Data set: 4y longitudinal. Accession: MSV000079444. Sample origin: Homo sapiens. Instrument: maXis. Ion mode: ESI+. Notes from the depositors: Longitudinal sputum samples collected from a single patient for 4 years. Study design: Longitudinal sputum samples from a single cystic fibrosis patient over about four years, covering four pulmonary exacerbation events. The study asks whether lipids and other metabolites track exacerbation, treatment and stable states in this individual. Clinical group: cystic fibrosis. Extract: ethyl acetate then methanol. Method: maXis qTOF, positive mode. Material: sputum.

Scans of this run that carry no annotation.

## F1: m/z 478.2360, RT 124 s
big peaks (> 30 %): [432.864	431.220	430.122	414.171	404.960	395.848	388.847	385.069	369.882	356.336	351.876	349.215	345.092	329.876	220.027	203.105	185.165	172.107	167.049	165.100	159.114	120.084]

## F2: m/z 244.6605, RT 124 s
big peaks (> 30 %): [237.881	231.927	230.932	221.925	216.030	207.929	198.124	194.912	188.069	182.940	175.948	163.909	154.943	146.063	134.945	131.953	129.103	124.086	120.080	111.068	110.074	105.951]

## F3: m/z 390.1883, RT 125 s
big peaks (> 30 %): [353.374	339.869	330.919	329.909	329.900	307.078	302.004	292.899	291.218	288.902	285.873	279.924	273.887	266.865	244.060	231.043	230.928	229.063	171.116	150.036	149.025	115.089]

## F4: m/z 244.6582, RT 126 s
big peaks (> 30 %): [239.938	232.956	226.926	221.932	212.913	208.932	198.914	188.983	188.073	186.905	181.141	179.930	162.009	152.932	146.059	141.065	136.008	134.946	132.010	129.105	110.069	105.068]

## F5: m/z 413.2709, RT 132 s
big peaks (> 30 %): [359.253	343.898	336.885	336.842	333.075	331.784	316.846	312.917	311.923	310.918	306.910	295.913	292.903	291.860	282.869	273.854	221.117	215.141	185.889	159.069	129.107	109.034]

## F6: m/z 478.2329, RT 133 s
big peaks (> 30 %): [203.102	165.104]
mid-size peaks (10–30 %): [466.315	428.851	414.041	407.330	394.823	391.190	367.844	360.152	330.921	329.905	303.113	300.135	292.918	282.106	280.948	274.840	243.146	242.158	201.121	120.085]

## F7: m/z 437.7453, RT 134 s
big peaks (> 30 %): [420.220	406.864	385.831	381.873	374.886	362.024	359.216	358.824	345.376	341.884	333.217	328.374	312.184	297.099	295.200	272.138	268.128	262.926	244.134	215.142	155.080	127.084]

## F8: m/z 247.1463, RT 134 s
big peaks (> 30 %): [225.845	203.911	194.908	178.952	170.964	161.923	146.063	144.081	143.072	142.068	134.940	118.066]
mid-size peaks (10–30 %): [240.945	234.855	214.946	208.931	185.905	181.922	177.912	173.929	168.913	116.934]

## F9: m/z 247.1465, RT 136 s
big peaks (> 30 %): [240.936	223.917	217.898	208.940	205.911	203.911	200.943	199.957	197.944	194.910	191.938	170.063	170.012	163.922	146.060	143.069	141.929	136.982	118.068	117.941	114.916	114.032]

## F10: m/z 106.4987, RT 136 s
big peaks (> 30 %): [103.921]

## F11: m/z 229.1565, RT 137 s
big peaks (> 30 %): [213.921	212.920	200.946	195.010	194.916	191.940	182.940	180.946	180.026	173.929	159.981	152.952	149.988	147.911	146.923	145.931	140.962	137.903	118.964	116.935	116.073	90.952]

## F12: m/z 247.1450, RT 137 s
big peaks (> 30 %): [200.927	146.060	118.068	116.933	115.055]
mid-size peaks (10–30 %): [230.937	216.944	199.932	191.047	190.924	188.069	180.950	178.954	170.061	156.970	146.998	144.078	143.069	142.067	128.050	126.039	98.060]

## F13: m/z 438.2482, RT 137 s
big peaks (> 30 %): [431.737	401.866	392.856	389.872	388.341	376.834	369.143	368.891	366.902	329.876	324.390	315.194	296.869	249.118	215.144	203.079	201.124	195.074	158.086	157.092	155.085	120.078]

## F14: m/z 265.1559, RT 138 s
big peaks (> 30 %): [230.933	120.081	103.055]
mid-size peaks (10–30 %): [239.936	237.077	236.058	233.916	231.037	224.883	201.926	195.073	193.955	174.936	172.956	161.076	159.069	155.123	152.955	134.946	121.083	116.936	110.072]

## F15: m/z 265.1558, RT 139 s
big peaks (> 30 %): [218.942	120.080]
mid-size peaks (10–30 %): [256.955	253.046	244.940	235.969	230.925	222.941	202.933	198.946	181.050	172.970	170.962	163.950	144.999	144.918	122.985	121.085	118.929	116.984	103.057	98.972]

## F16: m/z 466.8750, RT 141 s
big peaks (> 30 %): [421.350	408.226	405.328	389.318	383.259	380.859	378.854	370.885	368.891	355.319	352.874	334.871	331.157	329.886	316.846	299.901	296.358	294.883	275.091	268.989	261.904	249.852]

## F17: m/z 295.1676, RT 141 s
big peaks (> 30 %): [270.926	260.910	216.994	182.079	136.063	134.943	126.078	120.079]
mid-size peaks (10–30 %): [269.923	269.057	262.929	251.105	247.121	239.945	237.222	236.104	230.952	230.034	218.083	201.974	197.908	172.130]

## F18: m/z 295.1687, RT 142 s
big peaks (> 30 %): [278.903	256.913	243.066	242.917	240.951	233.945	228.927	197.941	194.910	187.897	176.899	158.931	156.890	139.053	136.069	134.937	128.003	124.046	123.044	121.070	120.080	117.928]

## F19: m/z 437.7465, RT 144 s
big peaks (> 30 %): [430.217	397.335	382.333	377.372	373.854	364.873	362.887	361.218	342.030	339.213	329.395	329.312	329.056	312.187	305.858	302.083	283.181	244.132	244.035	156.086	155.082	127.087]

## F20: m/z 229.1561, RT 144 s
big peaks (> 30 %): [212.916	206.931	200.955	194.910	180.951	178.909	169.913	167.033	165.998	164.930	146.917	140.961	136.077	130.065	122.949	121.990	120.982	118.946	113.001	101.950	98.984	97.994]

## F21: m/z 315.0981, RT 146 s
big peaks (> 30 %): [296.921	281.916	278.912	276.956	273.898	261.894	260.897	239.964	238.873	226.045	186.924	175.096	117.998]
mid-size peaks (10–30 %): [295.913	267.909	257.925	223.872	220.881	209.064	142.045	127.086	110.074]

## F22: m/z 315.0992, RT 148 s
big peaks (> 30 %): [312.926	298.920	296.915	294.929	278.905	261.914	260.894	246.085	243.925	241.016	240.889	239.920	225.983	225.923	215.887	214.911	200.960	185.089	184.156	140.918	136.073	119.007]

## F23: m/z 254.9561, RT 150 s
big peaks (> 30 %): [236.947	235.943	234.951	232.009	231.933	221.932	218.937	217.995	217.933	216.937	208.933	207.940	205.097	203.928	200.949	200.929	198.919	191.890	183.925	177.899	168.930	124.013]

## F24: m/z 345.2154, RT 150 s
big peaks (> 30 %): [305.890	300.926	287.878	281.906	271.924	270.908	269.916	266.088	265.880	253.065	252.106	251.194	248.158	240.041	239.934	239.058	221.130	200.106	147.113	129.106	120.065	116.071]

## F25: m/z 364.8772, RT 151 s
big peaks (> 30 %): [357.671	338.396	321.390	319.686	317.027	303.885	301.914	274.003	264.057	262.116	261.879	245.167	244.169	227.101	219.080	199.112	175.080	147.112	130.088	129.103	120.080	113.069]

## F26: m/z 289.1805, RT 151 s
big peaks (> 30 %): [246.903	244.950	242.089	240.994	240.053	229.153	222.904	221.929	221.085	186.923	162.940	129.103	120.082	116.066	110.075]
mid-size peaks (10–30 %): [264.908	260.206	219.104	209.099	202.954	185.106	126.092]

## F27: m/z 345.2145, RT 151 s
big peaks (> 30 %): [335.860	320.994	319.388	315.000	308.904	305.890	300.070	298.146	278.910	268.887	265.936	248.167	240.933	230.931	229.160	228.139	181.107	151.096	143.117	130.067	129.101	100.078]

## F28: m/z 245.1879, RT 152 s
big peaks (> 30 %): [241.935	240.065	230.925	224.012	221.921	210.026	201.943	198.934	194.912	193.955	185.908	181.029	177.986	176.899	171.028	169.029	167.944	160.967	134.937	132.020	121.090	97.989]

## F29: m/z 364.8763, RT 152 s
big peaks (> 30 %): [340.166	327.401	327.169	324.162	318.879	315.860	280.131	245.173	244.167	239.249	233.079	227.106	227.058	226.156	200.139	199.109	169.097	131.079	129.102	120.082	116.071	105.064]

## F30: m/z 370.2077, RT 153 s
big peaks (> 30 %): [303.219	297.187	280.128	245.171	244.170	227.102	199.105	169.096	129.103]
mid-size peaks (10–30 %): [341.092	338.392	329.902	322.897	321.657	313.180	298.878	297.895	296.190	294.149	254.888	148.110	143.994]

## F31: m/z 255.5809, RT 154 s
big peaks (> 30 %): [252.953	250.939	236.947	235.942	233.059	222.926	218.935	217.933	195.912	194.922	185.906	183.910	177.066	130.092]
mid-size peaks (10–30 %): [253.952	243.078	239.914	230.934	219.101	208.940	184.097	184.040]

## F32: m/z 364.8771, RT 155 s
big peaks (> 30 %): [244.167	227.104	199.109	129.104]
mid-size peaks (10–30 %): [315.205	297.197	246.175	245.171	226.157	200.113	186.124	169.100	147.114	141.104]
small peaks (≤ 10 %): [323.212	256.128	209.096	200.143	181.099	180.115	159.079	137.108]

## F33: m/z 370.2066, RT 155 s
big peaks (> 30 %): [361.176	354.889	336.890	322.172	317.206	313.191	311.109	278.066	261.919	251.169	244.166	236.153	227.105	226.084	199.112	198.962	185.095	180.951	176.133	169.095	141.110	129.104]

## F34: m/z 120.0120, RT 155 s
big peaks (> 30 %): [116.932	107.073	106.071]
small peaks (≤ 10 %): [85.574]

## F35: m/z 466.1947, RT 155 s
big peaks (> 30 %): [466.195	388.898	253.125]
mid-size peaks (10–30 %): [449.167	423.338	407.230	389.897	381.108	377.182	372.658	370.886	364.847	360.114	353.879	352.874	334.855	334.144	310.174	301.122	231.061	136.074	120.081]

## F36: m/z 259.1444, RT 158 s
big peaks (> 30 %): [257.095	238.945	237.946	236.949	234.942	218.935	211.121	200.926	196.926	188.080	170.062	159.091	142.066	136.078	132.082	131.072	130.089	129.101	124.077	115.054	112.087	110.076]

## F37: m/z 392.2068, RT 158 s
big peaks (> 30 %): [373.199	355.196	338.146	335.185	292.144	281.129	234.112	215.139	149.024	133.061	129.103	116.035	110.069	102.058]
mid-size peaks (10–30 %): [363.176	356.216	298.896	294.910	263.117	230.141	217.081	141.102]

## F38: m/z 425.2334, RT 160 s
big peaks (> 30 %): [423.186	393.223	392.888	381.077	363.651	359.167	341.193	340.170	327.037	326.151	317.176	313.211	303.108	278.053	277.108	244.133	243.134	211.109	195.115	167.120	129.102	115.087]

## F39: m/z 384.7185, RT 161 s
big peaks (> 30 %): [358.214	325.189	244.167	173.093	155.083	129.102]
mid-size peaks (10–30 %): [351.670	341.184	297.120	285.181	226.161	226.120	211.147	201.091	185.057	183.148	183.079	182.081	147.114	136.077	132.101	102.054]

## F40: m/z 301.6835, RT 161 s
big peaks (> 30 %): [245.898	244.919	244.168	227.122	227.067	207.115	196.112	136.077	129.103	110.072]
mid-size peaks (10–30 %): [296.127	289.158	254.126	246.183	230.927	194.908	182.082	156.077	142.069	130.107	115.095	113.072]

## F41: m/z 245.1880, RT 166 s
big peaks (> 30 %): [219.042	213.921	204.918	192.113	176.902	176.030	176.001	170.051	158.028	150.068	144.080	139.999	130.090	130.067	129.105	124.084	122.073	120.083	116.074	113.107	107.050	102.089]

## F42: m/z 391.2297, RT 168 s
big peaks (> 30 %): [342.685	333.653	313.195	234.105	218.150	201.118	187.146	185.166	185.093	173.129	169.098	165.055	156.078	149.026	147.115	143.117	136.076	130.105	130.086	129.104	106.982	102.057]

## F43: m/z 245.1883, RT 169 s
big peaks (> 30 %): [120.081]
mid-size peaks (10–30 %): [197.102	194.915	184.112	183.053	171.114	151.089	144.078	139.088	137.026	129.102	122.064	121.087	118.065	111.089	110.069	105.062	104.060	103.054	99.018	96.046]
small peaks (≤ 10 %): [198.042]

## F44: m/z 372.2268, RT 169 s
big peaks (> 30 %): [158.093	129.103]
mid-size peaks (10–30 %): [354.886	260.200	246.148	244.166	243.175	240.139	229.121	228.135	216.135	200.140	197.132	187.107	186.124	186.089	185.129	147.112	141.065	136.077	120.078	110.070]

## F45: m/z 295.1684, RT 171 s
big peaks (> 30 %): [178.062	176.118	136.078	129.102	120.082	110.071]
mid-size peaks (10–30 %): [262.167	253.039	212.065	203.039	200.081	187.156	181.131	171.977	166.062	138.092	137.007	122.071	111.072	97.994	86.096	84.080]

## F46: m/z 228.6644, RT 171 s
big peaks (> 30 %): [222.137	210.061	193.080	192.135	185.060	181.951	170.012	169.094	167.022	156.992	156.031	137.024	129.103	120.079	117.961	111.061	100.132]
mid-size peaks (10–30 %): [186.962	186.160	131.097	125.073	124.009]

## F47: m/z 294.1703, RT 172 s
big peaks (> 30 %): [167.093	136.077	129.104	110.072]
mid-size peaks (10–30 %): [279.053	271.181	251.926	229.081	228.144	224.179	217.061	214.165	210.126	197.130	195.089	158.089	146.090	143.091	130.091	130.067	120.085	119.053]

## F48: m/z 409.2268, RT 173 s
big peaks (> 30 %): [170.061	159.093	145.098]
mid-size peaks (10–30 %): [362.106	340.164	336.689	294.146	276.156	269.126	231.063	201.125	173.095	155.081	147.114	146.100	136.077	132.082	130.087	129.104	127.087	118.086	102.056]

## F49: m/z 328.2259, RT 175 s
big peaks (> 30 %): [262.925	244.915	230.159	229.156	215.144	159.094	136.075	129.103	121.081	120.080	110.071]
mid-size peaks (10–30 %): [269.132	239.104	196.120	160.069	141.079	140.036	138.027	137.079	132.111	131.014	112.088]

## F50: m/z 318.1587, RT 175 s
big peaks (> 30 %): [129.103	120.082]
mid-size peaks (10–30 %): [288.068	286.163	263.139	215.139	197.133	186.138	185.060	183.115	181.107	171.114	171.081	159.112	156.077	141.063	136.077	132.104	130.090	127.091	110.071	103.057]

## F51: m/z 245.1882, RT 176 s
big peaks (> 30 %): [243.029	241.121	239.942	230.943	215.072	215.037	206.028	198.920	195.903	188.069	188.050	182.021	168.061	166.091	162.062	158.016	136.083	132.101	129.100	120.082	112.006	100.076]

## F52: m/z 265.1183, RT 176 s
big peaks (> 30 %): [234.114	165.073	152.952	121.086	120.081	116.071	110.072]
mid-size peaks (10–30 %): [256.852	211.045	183.008	179.077	173.017	170.053	170.012	169.993	152.001	151.023	120.054	119.046	117.072	105.054	103.055]

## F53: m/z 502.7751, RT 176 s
big peaks (> 30 %): [408.720	380.726	370.213	286.184	274.105	256.128	256.095	243.137	242.152	229.155	200.107	197.129	120.082]
mid-size peaks (10–30 %): [501.269	500.233	326.203	273.118	260.196	258.150	226.117	201.081	129.103]

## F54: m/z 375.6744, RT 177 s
big peaks (> 30 %): [371.237	260.198	256.130	240.135	203.069	185.057	173.128	147.114	132.105	129.103	120.081	110.075]
mid-size peaks (10–30 %): [350.150	301.125	289.180	251.156	243.171	209.096	166.088	166.062	136.079	102.055]

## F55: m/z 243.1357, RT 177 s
big peaks (> 30 %): [226.001	224.073	219.127	217.058	216.979	199.038	197.167	194.033	188.031	184.059	183.148	158.046	151.087	150.032	139.082	130.067	129.102	118.056	112.072	110.074	95.063	93.043]

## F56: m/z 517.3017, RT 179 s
big peaks (> 30 %): [323.174	287.132	286.156	270.127	269.127	229.157	201.126	186.088	155.121	136.073	129.102]
mid-size peaks (10–30 %): [368.194	288.139	247.129	242.152	228.133	224.106	216.101	197.128	187.105	118.092	113.069]

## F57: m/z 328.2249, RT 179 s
big peaks (> 30 %): [267.109	257.124	236.064	227.109	219.091	215.138	213.077	212.084	198.138	185.169	181.104	175.063	166.062	164.070	147.115	130.067	129.104	126.054	120.079	115.090	114.057	110.073]

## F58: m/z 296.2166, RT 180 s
big peaks (> 30 %): [287.052	281.128	278.907	274.205	253.131	247.094	244.193	241.146	240.102	210.142	197.133	176.117	173.126	166.089	158.118	129.103	128.111	127.052	120.080	116.070	110.072	104.054]

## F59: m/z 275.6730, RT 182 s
big peaks (> 30 %): [251.917	242.099	235.125	227.073	221.023	219.089	212.949	209.106	201.132	198.962	195.085	180.949	168.061	157.110	154.027	141.105	137.059	129.104	120.079	118.095	110.071	107.052]

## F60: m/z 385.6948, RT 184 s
big peaks (> 30 %): [229.156	215.140]
mid-size peaks (10–30 %): [230.162	216.144	183.117	157.102	143.118	129.103	120.082]
small peaks (≤ 10 %): [270.118	253.108	237.122	201.123	185.165	173.130	170.068	169.136	157.056	147.113	136.082	126.053	121.085]

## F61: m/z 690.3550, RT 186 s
big peaks (> 30 %): [506.228	435.194	387.228]
mid-size peaks (10–30 %): [688.351	571.260	535.247	507.239	474.263	436.199	388.233	338.145	287.139	286.143	270.148	199.107	185.093	173.089	157.096	129.104]
small peaks (≤ 10 %): [320.126	233.097	185.129]

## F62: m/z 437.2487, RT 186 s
big peaks (> 30 %): [136.076	129.102	120.081	110.072]
mid-size peaks (10–30 %): [365.196	339.191	322.189	312.913	245.137	227.159	227.106	213.086	201.121	183.113	171.119	169.097	147.112	131.082	130.088	129.066	115.097	102.054]

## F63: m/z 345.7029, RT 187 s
big peaks (> 30 %): [217.120	197.131	191.123	129.103	120.081]
mid-size peaks (10–30 %): [287.157	276.075	268.141	253.134	228.183	219.109	218.121	215.143	213.091	201.130	187.143	173.129	136.075	132.103	121.088	118.089	102.055]
